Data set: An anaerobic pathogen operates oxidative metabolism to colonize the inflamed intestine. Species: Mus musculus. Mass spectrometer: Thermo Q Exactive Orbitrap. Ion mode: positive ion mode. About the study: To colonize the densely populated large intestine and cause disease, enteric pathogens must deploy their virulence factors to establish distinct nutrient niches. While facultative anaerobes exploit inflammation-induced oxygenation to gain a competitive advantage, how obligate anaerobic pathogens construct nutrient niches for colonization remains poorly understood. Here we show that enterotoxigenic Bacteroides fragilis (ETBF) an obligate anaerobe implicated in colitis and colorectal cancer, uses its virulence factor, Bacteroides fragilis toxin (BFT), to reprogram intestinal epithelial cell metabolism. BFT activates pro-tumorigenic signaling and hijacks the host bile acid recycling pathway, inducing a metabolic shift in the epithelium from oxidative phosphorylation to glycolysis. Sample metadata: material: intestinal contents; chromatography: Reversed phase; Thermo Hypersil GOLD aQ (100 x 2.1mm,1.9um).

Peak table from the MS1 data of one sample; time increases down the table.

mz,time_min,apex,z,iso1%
179.129,1.04,5.3e6,2,22
244.166,1.04,4.8e6,-,-
172.119,1.04,4.8e6,-,-
187.126,1.04,3.4e6,2,24
276.155,1.04,3.3e6,-,-
274.187,1.04,2.9e6,-,-
756.277,1.04,2.8e6,1,27
338.220,1.04,2.7e6,-,-
253.130,1.04,2.5e6,-,-
377.167,1.04,2.0e6,-,-
286.140,1.04,1.8e6,-,-
405.173,1.04,1.7e6,-,-
361.208,1.04,1.5e6,-,-
275.135,1.04,1.5e6,-,-
353.218,1.04,1.4e6,-,-
199.083,1.04,1.4e6,-,-
259.140,1.04,1.4e6,-,-
273.119,1.04,1.3e6,-,-
772.272,1.04,1.3e6,-,-
372.151,1.04,1.2e6,-,-
289.151,1.04,1.2e6,-,-
271.104,1.04,1.2e6,-,-
375.224,1.04,1.0e6,-,-
1031.327,1.04,9.4e5,-,-
391.194,1.04,9.1e5,-,-
391.182,1.04,9.0e5,-,-
742.261,1.04,9.0e5,-,-
429.246,1.04,8.9e5,-,-
266.123,1.05,7.8e6,1,9
176.139,1.05,7.4e6,-,-
159.077,1.05,6.9e6,-,-
203.150,1.05,5.4e6,1,11
106.050,1.05,5.4e6,-,-
434.187,1.05,5.3e6,-,-
594.224,1.05,4.1e6,-,-
814.282,1.05,4.0e6,1,37
76.039,1.05,3.7e6,-,-
272.172,1.05,3.3e6,-,-
173.056,1.05,2.9e6,-,-
304.150,1.05,2.9e6,-,-
